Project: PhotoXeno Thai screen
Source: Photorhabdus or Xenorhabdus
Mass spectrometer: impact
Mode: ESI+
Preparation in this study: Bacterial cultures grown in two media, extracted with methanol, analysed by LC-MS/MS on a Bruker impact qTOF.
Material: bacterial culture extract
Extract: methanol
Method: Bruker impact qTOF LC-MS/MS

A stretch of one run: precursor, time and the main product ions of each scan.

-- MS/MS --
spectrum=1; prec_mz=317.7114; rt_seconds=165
m/z  int
110.070  309
126.102  177
129.101  396
190.131  109
231.124  61
254.179  146
268.176  164
291.156  211
295.201  85
303.713  332
304.215  121
308.706  69
309.199  69
317.711  1000

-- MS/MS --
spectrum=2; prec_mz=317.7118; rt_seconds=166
m/z  int
110.070  342
126.101  136
129.101  323
190.132  97
204.130  63
231.123  65
254.179  172
268.177  134
291.157  214
295.200  71
303.714  282
304.214  113
309.200  70
317.711  1000

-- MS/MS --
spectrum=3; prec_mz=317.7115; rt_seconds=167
m/z  int
110.070  374
126.102  115
129.101  385
190.131  91
231.124  71
254.179  159
268.177  123
291.156  158
295.200  67
303.714  288
304.215  107
308.707  64
309.200  62
317.711  1000

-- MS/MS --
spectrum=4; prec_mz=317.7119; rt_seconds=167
m/z  int
110.070  350
126.102  137
129.102  362
190.132  107
231.124  54
254.179  162
268.178  92
291.156  204
295.201  75
303.714  295
304.215  101
308.704  53
309.198  73
317.711  1000

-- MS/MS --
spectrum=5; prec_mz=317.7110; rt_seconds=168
m/z  int
110.070  368
126.102  135
129.101  345
169.108  53
190.132  87
231.125  52
254.180  150
268.177  116
291.156  203
295.200  72
303.714  280
304.216  89
309.199  61
317.711  1000

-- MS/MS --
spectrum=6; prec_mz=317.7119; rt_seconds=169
m/z  int
110.070  376
126.101  130
129.102  393
169.110  54
190.132  88
231.125  53
254.179  154
268.177  92
291.157  198
295.201  63
303.713  272
304.215  100
309.200  85
317.711  1000

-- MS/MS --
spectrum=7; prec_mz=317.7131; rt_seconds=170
m/z  int
110.070  373
126.101  124
129.101  368
169.109  62
190.132  91
204.131  65
254.180  169
268.177  106
291.157  196
295.199  76
303.714  262
304.215  117
309.200  68
317.711  1000

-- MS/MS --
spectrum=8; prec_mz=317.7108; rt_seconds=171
m/z  int
110.070  404
126.102  137
129.101  379
190.132  88
231.124  69
254.179  147
268.177  103
291.157  196
295.200  68
303.714  262
304.215  119
308.707  63
309.198  66
317.711  1000

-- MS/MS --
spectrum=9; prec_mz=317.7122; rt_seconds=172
m/z  int
110.070  345
126.102  124
129.101  320
169.108  57
190.132  74
254.179  152
268.177  119
291.157  196
295.201  81
303.714  308
304.215  103
308.706  58
309.199  67
317.711  1000

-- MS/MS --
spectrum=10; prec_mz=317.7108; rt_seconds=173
m/z  int
110.070  359
126.102  147
129.101  342
169.109  57
190.132  103
254.179  163
268.177  98
291.156  219
295.201  75
303.714  297
304.216  107
308.706  64
309.200  69
317.711  1000

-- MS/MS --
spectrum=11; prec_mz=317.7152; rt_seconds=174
m/z  int
110.070  1000
111.074  65
123.055  60
124.086  64
126.102  297
129.101  371
169.108  119
190.132  119
199.119  114
225.171  58
231.125  64
254.179  144
291.157  251
303.715  86

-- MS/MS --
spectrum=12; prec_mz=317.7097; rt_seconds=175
m/z  int
110.070  391
126.102  136
129.102  375
169.109  70
190.132  105
254.179  155
268.178  102
291.157  162
295.201  66
303.714  342
304.216  124
308.706  66
309.201  69
317.711  1000

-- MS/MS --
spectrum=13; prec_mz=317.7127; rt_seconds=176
m/z  int
110.070  1000
123.055  50
126.102  245
127.086  54
129.101  371
155.093  57
169.108  112
190.132  105
199.120  70
204.131  46
231.124  75
254.179  130
291.157  217
303.715  63

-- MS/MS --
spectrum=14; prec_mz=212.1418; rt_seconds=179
m/z  int
95.059  101
98.059  52
99.090  34
110.070  1000
111.072  53
114.091  33
123.055  35
124.086  51
126.102  121
129.102  56
154.073  45
169.108  45
176.119  53
199.118  31

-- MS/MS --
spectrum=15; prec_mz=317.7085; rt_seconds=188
m/z  int
110.070  1000
123.055  76
126.102  277
127.086  58
129.101  391
155.093  65
169.108  120
190.132  99
199.120  95
231.124  73
254.180  120
291.157  249
292.158  61
303.713  69

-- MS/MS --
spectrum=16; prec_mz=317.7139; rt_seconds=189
m/z  int
110.070  1000
123.055  73
124.087  58
126.102  324
129.102  416
155.094  64
169.109  170
190.132  119
199.119  102
231.125  87
254.180  118
291.156  267
303.714  117
308.184  59

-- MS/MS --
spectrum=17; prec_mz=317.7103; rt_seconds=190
m/z  int
110.070  1000
123.055  51
124.086  52
126.102  244
129.102  363
155.093  69
169.108  143
190.132  69
199.119  73
225.172  52
231.124  89
254.180  127
291.156  246
303.714  90

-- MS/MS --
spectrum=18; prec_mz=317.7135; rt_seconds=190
m/z  int
110.070  1000
111.073  64
123.054  72
124.087  58
126.102  262
127.085  59
129.101  370
169.108  119
190.132  92
199.119  85
231.124  85
254.179  102
291.157  273
303.714  86

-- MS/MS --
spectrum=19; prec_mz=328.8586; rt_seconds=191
m/z  int
103.053  262
105.068  345
107.048  1000
110.070  535
110.095  282
112.086  226
120.080  784
129.103  236
132.080  243
140.081  213
166.087  286
169.074  326
183.150  239
249.124  312

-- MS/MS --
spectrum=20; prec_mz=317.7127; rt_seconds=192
m/z  int
110.070  399
126.102  144
129.101  346
169.109  78
190.132  117
254.180  195
268.177  131
291.157  252
295.201  65
303.714  293
304.215  96
308.705  63
309.201  71
317.712  1000

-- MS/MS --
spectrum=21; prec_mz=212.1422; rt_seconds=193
m/z  int
95.059  113
96.079  43
109.074  51
110.070  1000
111.073  76
123.054  65
123.091  56
124.087  50
126.102  150
129.101  62
138.127  44
169.108  54
176.118  62
199.120  32

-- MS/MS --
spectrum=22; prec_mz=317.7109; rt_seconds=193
m/z  int
110.070  420
126.102  158
129.101  413
190.132  100
231.124  73
254.179  173
268.177  110
291.157  214
295.200  72
303.714  330
304.215  117
308.706  70
309.199  76
317.711  1000

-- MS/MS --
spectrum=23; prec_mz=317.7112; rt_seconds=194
m/z  int
110.070  460
126.102  150
129.101  441
190.132  119
204.130  85
231.124  71
254.180  211
268.177  104
291.156  237
295.200  80
303.713  338
304.215  107
309.200  75
317.711  1000

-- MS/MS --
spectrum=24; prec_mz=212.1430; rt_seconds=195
m/z  int
110.070  1000
111.073  121
126.102  676
129.101  310
155.093  65
166.062  66
169.108  161
169.789  138
176.118  93
190.132  117
199.119  86
202.812  93
210.129  137
212.145  101

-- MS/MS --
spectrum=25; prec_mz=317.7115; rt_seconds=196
m/z  int
110.070  431
126.102  155
129.101  404
169.108  61
190.132  116
231.124  70
254.179  194
268.177  111
291.156  238
295.200  71
303.714  306
304.216  109
309.200  74
317.711  1000

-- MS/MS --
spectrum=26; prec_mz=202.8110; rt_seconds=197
m/z  int
95.046  335
98.056  220
103.053  225
105.069  292
110.059  435
115.055  263
118.062  220
120.079  1000
125.021  450
128.063  368
128.950  249
140.046  263
151.086  641
158.083  268

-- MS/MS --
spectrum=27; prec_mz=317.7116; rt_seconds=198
m/z  int
110.070  481
126.102  166
129.101  460
169.109  86
190.132  114
204.130  70
254.180  194
268.177  131
291.157  258
295.201  97
303.714  312
304.215  108
309.199  77
317.711  1000

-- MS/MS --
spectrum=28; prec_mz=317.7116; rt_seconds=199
m/z  int
110.070  417
126.102  165
129.101  400
169.109  70
190.132  96
204.130  60
254.180  167
268.177  113
291.156  208
295.201  76
303.714  296
304.215  97
309.199  67
317.711  1000

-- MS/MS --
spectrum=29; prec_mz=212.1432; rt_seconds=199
m/z  int
110.070  1000
111.073  120
123.054  65
126.102  590
129.102  268
169.109  122
169.788  80
176.119  94
190.132  103
196.132  68
199.119  79
202.811  55
210.130  134
212.144  60

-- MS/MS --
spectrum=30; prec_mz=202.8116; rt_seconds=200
m/z  int
110.069  1000
117.933  307
120.079  492
124.966  472
125.021  272
126.102  615
127.085  204
132.105  184
140.047  670
151.086  262
156.047  447
158.960  324
162.973  304
180.110  184

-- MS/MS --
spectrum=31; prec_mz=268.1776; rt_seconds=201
m/z  int
105.069  203
107.049  1000
109.075  193
110.070  687
120.081  145
122.096  159
126.102  581
129.100  163
134.026  517
138.065  155
144.113  295
154.096  137
189.134  253
199.119  309

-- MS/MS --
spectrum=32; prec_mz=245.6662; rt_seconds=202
m/z  int
98.060  188
103.054  188
105.069  364
109.074  340
110.070  615
111.072  178
120.080  1000
125.069  204
126.056  169
126.102  166
130.065  197
151.086  171
154.071  185
187.088  150

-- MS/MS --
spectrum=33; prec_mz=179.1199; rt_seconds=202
m/z  int
97.967  1000
101.002  646
103.052  312
105.069  734
109.076  557
115.054  688
117.068  740
121.065  396
121.076  443
122.095  391
131.049  297
132.044  490
135.094  370
148.109  286

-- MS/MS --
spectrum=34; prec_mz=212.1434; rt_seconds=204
m/z  int
110.070  1000
111.073  120
126.102  669
129.101  326
169.109  132
169.789  116
176.118  76
183.119  57
190.132  107
196.132  72
199.119  88
202.811  87
210.129  151
212.143  96

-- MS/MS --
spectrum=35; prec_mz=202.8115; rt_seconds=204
m/z  int
105.069  472
107.048  448
110.068  622
114.970  378
120.080  1000
124.967  701
125.070  374
126.099  523
128.950  406
135.944  425
140.049  472
141.048  528
156.046  897
158.003  416

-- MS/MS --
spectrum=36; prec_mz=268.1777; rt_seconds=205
m/z  int
105.069  83
107.048  1000
110.069  84
120.080  166
122.026  137
126.102  242
129.102  94
134.027  317
149.059  106
186.111  109
189.135  129
199.119  113
218.140  133
268.175  85

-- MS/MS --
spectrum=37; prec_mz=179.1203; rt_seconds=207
m/z  int
97.968  422
101.002  1000
105.068  172
113.963  121
114.985  184
117.068  208
121.065  127
126.102  182
134.096  130
134.953  130
135.092  372
141.959  112
163.086  234
177.107  121

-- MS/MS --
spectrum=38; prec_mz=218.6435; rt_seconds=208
m/z  int
95.058  145
105.032  161
110.071  267
113.058  156
118.039  86
118.064  111
120.080  78
123.044  100
123.976  88
132.044  81
134.956  251
141.054  1000
142.056  96
191.086  156

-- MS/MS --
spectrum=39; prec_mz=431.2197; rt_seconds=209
m/z  int
97.027  103
127.039  119
145.049  171
239.144  132
282.160  344
310.681  126
323.669  310
324.170  121
341.680  632
342.181  216
413.702  135
422.707  1000
423.208  418
431.220  117

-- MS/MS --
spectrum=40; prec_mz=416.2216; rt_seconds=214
m/z  int
97.027  211
110.072  193
112.086  170
120.079  1000
127.085  151
129.101  616
130.048  320
136.075  241
147.077  142
149.023  480
155.082  271
177.102  491
220.097  149
226.156  227

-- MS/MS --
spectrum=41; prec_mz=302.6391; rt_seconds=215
m/z  int
104.052  226
107.048  348
108.079  261
110.069  350
112.085  249
120.080  528
126.102  570
129.101  1000
138.064  354
189.134  258
223.945  246
228.126  871
249.138  233
259.133  265

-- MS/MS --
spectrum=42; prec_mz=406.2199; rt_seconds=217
m/z  int
102.054  59
110.069  82
129.103  61
199.108  349
211.146  76
227.103  263
246.157  81
323.197  121
349.679  1000
350.179  491
350.681  70
371.217  112
401.216  94
406.221  560

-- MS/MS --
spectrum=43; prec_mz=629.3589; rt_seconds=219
m/z  int
120.080  130
129.103  173
136.076  133
180.113  130
184.150  152
202.118  128
212.104  154
323.201  290
323.700  250
410.201  178
484.242  157
504.301  186
544.339  160
629.362  1000

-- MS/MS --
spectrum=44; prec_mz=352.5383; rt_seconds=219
m/z  int
110.070  27
302.191  26
309.204  79
309.705  28
323.201  1000
323.703  380
324.204  90
331.714  137
332.216  41
344.704  108
345.206  41

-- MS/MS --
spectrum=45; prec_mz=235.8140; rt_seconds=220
m/z  int
110.070  1000
112.086  137
126.102  625
155.093  62
179.124  166
183.124  125
185.103  69
190.132  68
197.121  86
210.135  72
212.147  176
221.813  268
230.139  322
235.814  68

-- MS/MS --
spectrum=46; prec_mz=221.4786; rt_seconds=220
m/z  int
107.049  302
110.070  640
112.085  115
126.102  362
134.955  139
141.054  1000
142.058  86
149.058  100
150.077  81
179.123  177
183.123  149
185.104  65
197.123  70
212.145  139

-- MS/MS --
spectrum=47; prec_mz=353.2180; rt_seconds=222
m/z  int
110.070  92
126.102  56
190.132  30
224.133  34
260.170  29
273.175  35
302.191  48
309.204  119
309.705  39
323.201  1000
323.702  359
324.204  69
331.714  125
332.216  42

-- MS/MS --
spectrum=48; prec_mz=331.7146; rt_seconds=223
m/z  int
110.070  218
116.070  146
120.080  154
126.101  216
129.102  138
134.027  666
212.146  88
221.813  204
230.139  401
235.815  1000
236.149  311
268.182  105
323.201  291
331.713  180

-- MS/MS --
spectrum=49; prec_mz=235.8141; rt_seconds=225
m/z  int
110.070  1000
112.086  153
126.102  652
155.093  77
179.124  158
183.124  116
187.784  68
190.132  70
197.121  86
210.135  85
212.147  184
221.813  277
230.139  325
235.814  69

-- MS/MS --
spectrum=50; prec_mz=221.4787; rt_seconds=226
m/z  int
105.032  1000
107.047  218
110.071  551
112.086  133
120.081  165
122.070  183
126.102  416
129.102  206
134.954  329
141.053  625
178.945  153
183.124  128
192.096  128
197.121  121

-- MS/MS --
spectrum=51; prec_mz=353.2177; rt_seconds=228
m/z  int
104.061  33
110.070  76
126.102  45
150.066  33
244.117  42
260.107  68
302.191  45
309.203  111
309.705  41
323.201  1000
323.702  325
324.203  67
331.715  112
332.216  48

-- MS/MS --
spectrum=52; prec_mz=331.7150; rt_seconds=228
m/z  int
110.070  105
116.070  409
120.079  462
126.101  118
129.101  318
134.026  1000
136.074  116
148.973  55
165.999  59
230.140  93
235.815  109
239.148  110
256.176  69
272.124  62

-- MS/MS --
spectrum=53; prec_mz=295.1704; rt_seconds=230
m/z  int
110.070  250
120.079  144
126.102  261
129.101  276
131.049  104
134.026  272
138.127  316
162.094  182
193.134  489
199.119  107
220.142  140
243.149  1000
264.161  227
278.162  159

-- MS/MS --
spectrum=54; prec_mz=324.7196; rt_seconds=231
m/z  int
110.070  428
126.102  163
129.101  420
169.108  78
197.140  94
231.124  68
261.187  176
275.185  63
291.156  263
302.208  71
310.722  303
311.223  114
316.208  67
324.719  1000

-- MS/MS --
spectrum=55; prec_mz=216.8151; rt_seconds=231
m/z  int
110.070  1000
111.073  112
123.054  65
126.102  638
129.101  344
155.093  60
169.109  146
169.789  68
176.118  88
196.132  61
197.140  83
199.119  87
210.129  106
216.815  59

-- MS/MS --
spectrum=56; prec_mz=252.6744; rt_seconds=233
m/z  int
110.070  365
120.080  107
126.102  206
128.106  79
129.101  81
163.088  48
164.094  131
165.102  65
193.133  1000
194.137  132
207.161  52
216.816  90
231.126  70
235.153  83

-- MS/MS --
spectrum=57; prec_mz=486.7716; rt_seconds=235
m/z  int
324.719  1000
325.221  295
325.721  70
345.724  65
363.724  215
364.226  89
369.725  100
378.729  401
379.231  136
387.734  352
388.237  134
454.255  48
468.760  80
477.767  56

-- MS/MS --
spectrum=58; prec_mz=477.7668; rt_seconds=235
m/z  int
110.071  46
188.091  51
244.092  47
310.723  49
324.719  1000
325.221  385
325.722  101
326.227  47
336.697  43
343.691  68
351.682  88
352.183  39
398.170  60
474.258  36

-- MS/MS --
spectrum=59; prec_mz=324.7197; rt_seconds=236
m/z  int
110.070  360
126.102  140
129.101  382
169.108  65
197.140  83
231.124  60
261.187  165
275.185  62
291.156  239
302.209  71
310.722  313
311.223  112
316.208  66
324.719  1000

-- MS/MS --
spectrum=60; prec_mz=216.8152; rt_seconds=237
m/z  int
110.070  1000
111.073  108
123.054  69
126.102  647
129.101  358
155.093  63
169.109  146
169.789  85
176.118  89
196.132  64
197.140  96
199.119  84
210.129  125
216.815  68
